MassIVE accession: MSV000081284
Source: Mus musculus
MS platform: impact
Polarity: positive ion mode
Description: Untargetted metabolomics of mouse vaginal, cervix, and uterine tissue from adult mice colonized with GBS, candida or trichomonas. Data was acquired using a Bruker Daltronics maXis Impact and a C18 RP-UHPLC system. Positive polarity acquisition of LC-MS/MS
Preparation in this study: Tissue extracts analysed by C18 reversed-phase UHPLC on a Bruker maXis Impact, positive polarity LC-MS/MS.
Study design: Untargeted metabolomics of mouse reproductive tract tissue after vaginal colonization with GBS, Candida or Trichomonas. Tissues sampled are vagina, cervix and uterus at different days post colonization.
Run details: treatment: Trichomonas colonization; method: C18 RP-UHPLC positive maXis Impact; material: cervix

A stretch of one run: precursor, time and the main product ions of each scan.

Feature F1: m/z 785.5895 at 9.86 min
big peaks, >50%	184.0752
mid-size peaks, 10-50%	146.9833; 782.5673
small peaks, <10%	86.0973; 185.0788; 577.5185; 598.4928; 599.5020; 600.5035; 722.4871; 723.4938; 724.5006; 729.4874; 783.5733; 785.5920

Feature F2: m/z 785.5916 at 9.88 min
big peaks, >50%	184.0752
mid-size peaks, 10-50%	146.9833; 782.5681
small peaks, <10%	86.0975; 185.0788; 577.5223; 578.5251; 598.4922; 599.5016; 600.5066; 723.4937; 724.5010; 729.4875; 783.5732; 785.5891

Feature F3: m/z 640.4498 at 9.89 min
big peaks, >50%	640.4486
mid-size peaks, 10-50%	283.2679; 311.2981
small peaks, <10%	284.2511; 284.2747; 312.2998; 638.6129

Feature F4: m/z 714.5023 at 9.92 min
big peaks, >50%	577.5237; 714.4986
mid-size peaks, 10-50%	184.0750; 255.2341; 283.2653; 284.2690; 311.2920; 312.2953; 340.3228; 573.4896; 574.4977; 578.5243
small peaks, <10%	95.0854; 107.0893; 123.1165; 135.1191; 237.2281; 239.2375; 247.2432; 256.2382; 265.2541; 313.2896; 339.2943; 341.3221; 352.2846; 380.3147; 575.5027; 577.4446; 578.4674; 590.5256; 653.4637; 692.8015; 712.1542; 712.4789; 712.6567; 712.8149

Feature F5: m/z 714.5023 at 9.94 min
big peaks, >50%	255.2349; 283.2658; 577.5209
mid-size peaks, 10-50%	184.0743; 284.2695; 311.2979; 312.2944; 340.3230; 573.4899; 574.4935; 578.5316; 712.1406; 712.4796; 714.4969
small peaks, <10%	81.0684; 95.0858; 121.1048; 123.1197; 146.9850; 237.2251; 239.2393; 256.2415; 263.2388; 265.2536; 306.2809; 308.2984; 311.2613; 341.3275; 380.3154; 575.5002; 590.5139; 653.4758; 711.5215; 711.6680; 712.6624; 712.8152

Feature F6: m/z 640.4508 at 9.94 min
big peaks, >50%	640.4479
mid-size peaks, 10-50%	283.2648; 311.2945; 638.6054
small peaks, <10%	312.2975; 637.5413

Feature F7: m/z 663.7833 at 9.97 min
big peaks, >50%	283.2655; 311.2978
mid-size peaks, 10-50%	663.7802
small peaks, <10%	226.9550; 284.2684; 312.3019; 622.0325; 661.4482

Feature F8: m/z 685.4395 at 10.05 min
big peaks, >50%	297.2805; 311.2964; 685.4402
mid-size peaks, 10-50%	283.2654; 298.2844; 312.3010; 682.6386; 682.7899; 683.1324; 683.4629; 683.6424
small peaks, <10%	184.0754; 216.9237; 284.2646; 312.2588; 325.3134; 398.3686; 663.4333; 683.7914

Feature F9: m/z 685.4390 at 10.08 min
big peaks, >50%	297.2809; 311.2972; 685.4385
mid-size peaks, 10-50%	283.2639; 298.2838; 312.2995; 682.6373; 682.7974; 683.1265; 683.4626; 683.6384
small peaks, <10%	184.0764; 226.9523; 284.2670; 311.2405; 398.3657; 683.8088

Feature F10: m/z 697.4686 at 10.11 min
big peaks, >50%	311.2966
mid-size peaks, 10-50%	309.2820; 312.2997; 620.5237; 694.6345; 695.6416; 697.4705
small peaks, <10%	158.9667; 226.9549; 283.2642; 310.2877; 311.2181; 313.3085; 517.4256; 621.5376

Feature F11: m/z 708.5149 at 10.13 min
big peaks, >50%	495.2714; 551.3286; 607.3933; 663.4563
mid-size peaks, 10-50%	184.0754; 311.2962; 496.2726; 552.3339; 608.3944; 664.4608; 665.4631; 682.7951; 683.1358; 706.8007
small peaks, <10%	216.9229; 255.2351; 283.2645; 439.2074; 497.2726; 553.3258; 609.4036; 663.3661; 669.4872; 683.4587; 683.7969; 705.5894; 706.5462; 708.5103

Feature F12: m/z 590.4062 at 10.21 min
big peaks, >50%	587.5502; 590.4014
mid-size peaks, 10-50%	588.5544
small peaks, <10%	184.8888; 218.9226; 226.9532; 320.8669; 587.4092

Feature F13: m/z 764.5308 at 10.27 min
big peaks, >50%	184.0754; 623.5057
mid-size peaks, 10-50%	164.0092; 185.0790; 226.9551; 603.5348; 624.5079; 625.5247; 627.5370; 762.5021
small peaks, <10%	86.0967; 91.0559; 95.0848; 101.0723; 119.0878; 120.9672; 147.1170; 167.9780; 186.0775; 216.9263; 240.2380; 313.2768; 341.3062; 354.2792; 604.5364; 626.5234; 628.5408; 723.4911; 724.4978; 746.4988; 760.8373; 761.1879; 761.5109; 761.5990; 761.8464; 762.5938

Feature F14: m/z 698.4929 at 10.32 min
big peaks, >50%	311.2968; 698.4932
mid-size peaks, 10-50%	226.9541; 309.2795; 312.3010; 696.6519
small peaks, <10%	90.9781; 158.9650; 310.2787; 313.3033; 694.6398; 695.6382

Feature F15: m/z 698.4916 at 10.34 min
big peaks, >50%	311.2968; 698.4910
mid-size peaks, 10-50%	226.9551; 309.2817; 312.2979; 696.6569
small peaks, <10%	158.9664; 310.2862; 311.2489; 313.3005; 695.6442; 696.8013

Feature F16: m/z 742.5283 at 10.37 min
big peaks, >50%	283.2652; 742.5281
mid-size peaks, 10-50%	255.2345; 284.2716; 311.2968; 312.2954; 340.3252; 368.3535; 603.5396; 604.5398
small peaks, <10%	85.1029; 146.9816; 164.0102; 184.0752; 226.9504; 256.2368; 263.2404; 283.2189; 285.2677; 313.2965; 341.3233; 342.3330; 352.2829; 369.3683; 380.3149; 381.3181; 408.3504; 599.5126; 600.5100; 605.5459; 618.5422; 619.5468; 716.8297; 717.1466; 740.5228

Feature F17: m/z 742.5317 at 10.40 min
big peaks, >50%	283.2655; 742.5270
mid-size peaks, 10-50%	255.2340; 284.2697; 311.2971; 312.2959; 340.3240; 603.5374; 604.5421; 618.5478
small peaks, <10%	95.0890; 129.9926; 146.9805; 164.0100; 184.0746; 256.2386; 263.2362; 265.9645; 267.2684; 285.2739; 313.2977; 319.2650; 341.3268; 352.2867; 368.3536; 369.3587; 380.3136; 408.3484; 577.5234; 599.5066; 605.5528; 619.5626; 683.4703; 739.6065; 740.5630; 740.8252

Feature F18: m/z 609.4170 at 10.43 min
big peaks, >50%	609.4183
mid-size peaks, 10-50%	129.9878
small peaks, <10%	158.9672; 226.9550

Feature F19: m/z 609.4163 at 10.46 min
big peaks, >50%	609.4167
small peaks, <10%	129.9898; 200.9545; 282.2849

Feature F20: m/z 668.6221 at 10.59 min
big peaks, >50%	283.2654; 311.2982
mid-size peaks, 10-50%	158.9667; 226.9525; 284.2708; 312.3000; 668.6220
small peaks, <10%	90.9785; 265.9650; 313.3042; 622.0308; 643.7892; 644.1093; 644.4335

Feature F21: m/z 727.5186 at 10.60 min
big peaks, >50%	727.5138
mid-size peaks, 10-50%	216.9261; 226.9548; 648.5538; 685.4390
small peaks, <10%	184.0764; 339.3364; 649.5701; 686.4426; 706.8204; 707.4835

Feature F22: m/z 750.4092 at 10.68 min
big peaks, >50%	709.3841; 711.3844
mid-size peaks, 10-50%	710.3873; 712.3864
small peaks, <10%	184.0738; 216.9234; 226.9536; 361.2760; 392.2960; 713.3907; 750.4027

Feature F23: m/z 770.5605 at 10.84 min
big peaks, >50%	283.2654; 311.2968; 770.5618
mid-size peaks, 10-50%	226.9519; 284.2737; 312.3015; 340.3228; 341.3247; 368.3555
small peaks, <10%	120.9665; 146.9845; 158.9663; 164.0114; 184.0755; 265.9654; 362.9299; 369.3574; 380.3071; 408.3479; 409.3570; 430.9191; 460.2757; 646.5737; 647.5745; 709.4891; 728.4651; 731.4940; 768.5746

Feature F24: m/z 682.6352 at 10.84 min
big peaks, >50%	297.2816; 311.2982; 682.6388
mid-size peaks, 10-50%	283.2664; 284.2686; 298.2842; 312.3006; 325.2750; 381.1402
small peaks, <10%	147.1167; 216.9232; 299.2910; 325.0757; 326.2806; 327.0759; 383.1357; 398.3677; 437.2055; 663.4498

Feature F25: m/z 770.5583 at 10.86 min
big peaks, >50%	283.2662; 311.2961; 770.5593
mid-size peaks, 10-50%	158.9668; 184.0746; 226.9536; 284.2683; 312.2993; 340.3231; 341.3305; 368.3544; 380.3191; 646.5687
small peaks, <10%	120.9691; 146.9853; 164.0080; 285.2727; 362.9264; 369.3571; 408.3463; 409.3539; 430.9163; 460.2677; 647.5850; 709.5079; 731.4880; 767.5501; 768.5583

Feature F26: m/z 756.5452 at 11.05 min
big peaks, >50%	184.0752; 676.5881
mid-size peaks, 10-50%	226.9513; 677.5910; 678.5908; 712.3896
small peaks, <10%	146.9839; 158.9675; 216.9248; 265.9619; 283.2633; 311.2975; 352.8919; 361.2765; 362.2792; 370.3338; 371.3400; 398.3649; 420.8865; 677.4866; 711.3781; 713.3863; 731.5002; 756.5538

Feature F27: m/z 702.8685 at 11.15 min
big peaks, >50%	226.9535
mid-size peaks, 10-50%	90.9790; 158.9664; 362.9290
small peaks, <10%	129.9896; 184.0752; 227.9581; 228.9553; 265.9655; 294.9417; 339.2898; 430.9173; 498.9013; 682.4616; 682.7960

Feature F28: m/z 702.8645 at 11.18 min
big peaks, >50%	226.9530
mid-size peaks, 10-50%	158.9668; 362.9271
small peaks, <10%	90.9779; 129.9901; 184.0761; 227.9533; 265.9633; 294.9400; 339.2905; 430.9157; 682.1245; 682.4802

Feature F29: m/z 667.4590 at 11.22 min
big peaks, >50%	226.9529; 283.2658; 311.2962; 667.4601
mid-size peaks, 10-50%	90.9773; 129.9908; 158.9653; 265.9655; 284.2685; 312.3005
small peaks, <10%	227.9597; 294.9435; 311.2559; 622.0290

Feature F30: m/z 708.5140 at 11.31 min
big peaks, >50%	495.2651; 551.3306; 607.3949; 663.4562
mid-size peaks, 10-50%	226.9550; 311.2993; 496.2716; 552.3353; 608.3981; 664.4603; 665.4634
small peaks, <10%	129.9887; 184.0764; 197.9782; 216.9232; 265.9641; 439.2052; 497.2722; 551.2479; 553.3417; 607.2332; 609.3993; 663.3548; 705.4923

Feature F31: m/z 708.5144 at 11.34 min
big peaks, >50%	495.2678; 551.3313; 607.3920; 663.4543
mid-size peaks, 10-50%	226.9535; 439.2041; 496.2707; 552.3335; 608.3958; 664.4601
small peaks, <10%	129.9863; 158.9629; 216.9241; 265.9665; 311.2924; 440.2065; 495.1985; 497.2748; 552.2646; 553.3378; 609.3976; 665.4622

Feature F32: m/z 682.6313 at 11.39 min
big peaks, >50%	297.2812; 311.2960; 682.6368
mid-size peaks, 10-50%	283.2648; 298.2841; 312.2980; 495.2687; 551.3281; 607.3968; 663.4598
small peaks, <10%	226.9533; 284.2675; 297.2454; 313.3018; 325.2773; 439.2075; 496.2774; 552.3361; 608.3957; 664.4673; 679.4618; 680.4853; 680.6174; 680.9758

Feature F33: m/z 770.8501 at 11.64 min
big peaks, >50%	226.9530
mid-size peaks, 10-50%	158.9654; 362.9283; 430.9169
small peaks, <10%	90.9802; 129.9884; 164.0090; 184.0751; 227.9556; 265.9635; 294.9371; 626.5250; 627.5266; 727.4685; 728.4733; 729.4762

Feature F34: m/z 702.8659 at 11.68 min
big peaks, >50%	226.9533
mid-size peaks, 10-50%	158.9649; 362.9272
small peaks, <10%	90.9777; 129.9897; 197.9790; 227.9583; 228.9548; 265.9625; 294.9401; 339.2924; 430.9119

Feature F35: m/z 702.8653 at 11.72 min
big peaks, >50%	226.9529
mid-size peaks, 10-50%	158.9649; 362.9283
small peaks, <10%	90.9771; 129.9893; 227.9554; 265.9645; 294.9403; 430.9140

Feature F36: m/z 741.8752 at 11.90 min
big peaks, >50%	226.9520; 265.9643
mid-size peaks, 10-50%	129.9887; 158.9650; 197.9734; 401.9401; 599.5082; 603.5351
small peaks, <10%	90.9779; 200.9536; 227.9515; 266.9637; 294.9395; 313.2760; 333.9482; 362.9244; 469.9251

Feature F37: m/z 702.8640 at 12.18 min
big peaks, >50%	226.9525
mid-size peaks, 10-50%	158.9649; 362.9265
small peaks, <10%	90.9780; 184.0737; 227.9571; 294.9388; 339.2904; 430.9159

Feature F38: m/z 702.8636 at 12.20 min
big peaks, >50%	226.9526
mid-size peaks, 10-50%	158.9656; 362.9272
small peaks, <10%	90.9781; 184.0745; 227.9548; 294.9393; 339.2890; 430.9138

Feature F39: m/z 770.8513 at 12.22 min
big peaks, >50%	184.0745; 226.9527
mid-size peaks, 10-50%	146.9831; 158.9651; 362.9278; 768.5847
small peaks, <10%	90.9772; 120.9675; 164.0080; 185.0788; 216.9263; 227.9561; 294.9411; 385.2805; 430.9139; 498.9024; 563.5007; 585.4823; 586.5107; 626.5200; 627.5291; 629.4830; 629.5502; 633.5184; 709.4740; 709.5128; 710.5112; 727.4634; 728.4766; 731.5060; 732.4982; 767.5501
